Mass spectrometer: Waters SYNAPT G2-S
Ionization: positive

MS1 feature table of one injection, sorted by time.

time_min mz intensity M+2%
10.41 312.043 3.9e2 -
10.41 190.199 3.7e2 -
10.41 409.006 5.9e2 -
10.41 908.234 4.3e2 -
10.42 686.182 5.2e2 -
10.42 760.195 5.0e2 -
10.42 537.009 4.6e2 -
10.42 374.930 4.3e2 -
10.42 469.074 4.2e2 -
10.42 240.980 3.9e2 -
10.43 214.949 5.8e2 -
10.43 451.065 6.4e2 -
10.43 176.070 6.1e2 -
10.43 255.129 5.5e2 -
10.44 233.010 9.0e2 -
10.44 317.080 3.9e2 -
10.45 257.958 5.9e2 -
10.45 215.001 4.4e2 -
10.45 470.338 4.0e2 -
10.45 313.030 3.7e2 -
10.45 364.794 3.7e2 -
10.45 240.982 3.7e2 -
10.45 906.237 6.2e2 -
10.45 832.227 6.0e2 -
10.45 293.030 4.6e2 -
10.47 441.078 4.0e2 -
10.48 136.009 4.8e2 -
10.48 102.967 4.4e2 -
10.48 515.529 4.0e2 -
10.48 298.172 7.9e2 -
10.48 514.522 5.8e2 -
10.48 873.241 4.4e2 -
10.48 194.973 3.9e2 -
10.48 423.072 4.0e2 -
10.48 99.977 3.9e2 -
10.49 158.009 8.5e2 -
10.49 337.086 6.4e2 -
10.49 429.061 5.2e2 -
10.49 343.275 4.4e2 -
10.49 429.068 5.3e2 -
10.49 265.043 4.4e2 -
10.49 758.209 8.7e2 -
10.49 214.249 3.7e2 -
10.50 445.082 8.1e2 -
10.51 300.737 4.3e2 -
10.54 761.203 4.7e2 -
10.54 685.187 7.2e2 -
10.54 833.221 6.7e2 -
10.54 252.023 4.9e2 -
10.55 257.959 3.9e2 -
10.56 278.713 4.8e2 -
10.56 348.991 4.0e2 -
10.57 341.214 8.0e2 -
10.61 832.220 8.4e2 -
10.61 132.014 3.7e2 -
10.61 280.115 5.1e2 -
10.61 907.236 4.8e2 -
10.65 386.318 3.9e2 -
10.65 445.083 4.5e2 -
10.65 321.754 5.7e2 -
10.65 176.071 3.9e2 -
10.66 685.188 8.2e2 -
10.67 295.124 4.8e2 -
10.67 320.156 4.4e2 -
10.68 908.239 3.6e2 -
10.69 411.099 6.3e2 -
10.73 79.053 3.9e2 -
10.74 834.219 5.7e2 -
10.74 161.049 5.6e2 -
10.76 136.012 6.0e2 -
10.77 255.132 8.3e2 -
10.77 833.223 5.9e2 -
10.77 281.146 5.6e2 -
10.78 835.215 3.9e2 -
10.78 343.275 5.7e2 -
10.78 237.057 4.7e2 -
10.78 250.073 4.3e2 -
10.78 337.089 7.8e2 -
10.78 334.331 5.8e2 -
10.78 455.108 4.9e2 -
10.78 137.006 4.1e2 -
10.79 391.045 3.6e2 -
10.79 427.296 7.3e2 -
10.80 212.090 9.0e2 -
10.80 278.714 6.9e2 -
10.80 429.065 4.7e2 -
10.80 322.255 4.3e2 -
10.80 321.239 4.1e2 -
10.80 161.059 3.7e2 -
10.85 384.255 6.4e2 -
10.85 686.184 6.1e2 -
10.85 428.072 4.0e2 -
10.85 470.337 5.2e2 -
10.85 295.126 6.9e2 -
10.87 447.123 5.3e2 -
10.88 760.212 4.8e2 -
10.88 610.163 4.0e2 -
10.88 253.026 4.9e2 -
10.88 429.112 3.8e2 -
10.89 253.029 5.0e2 -
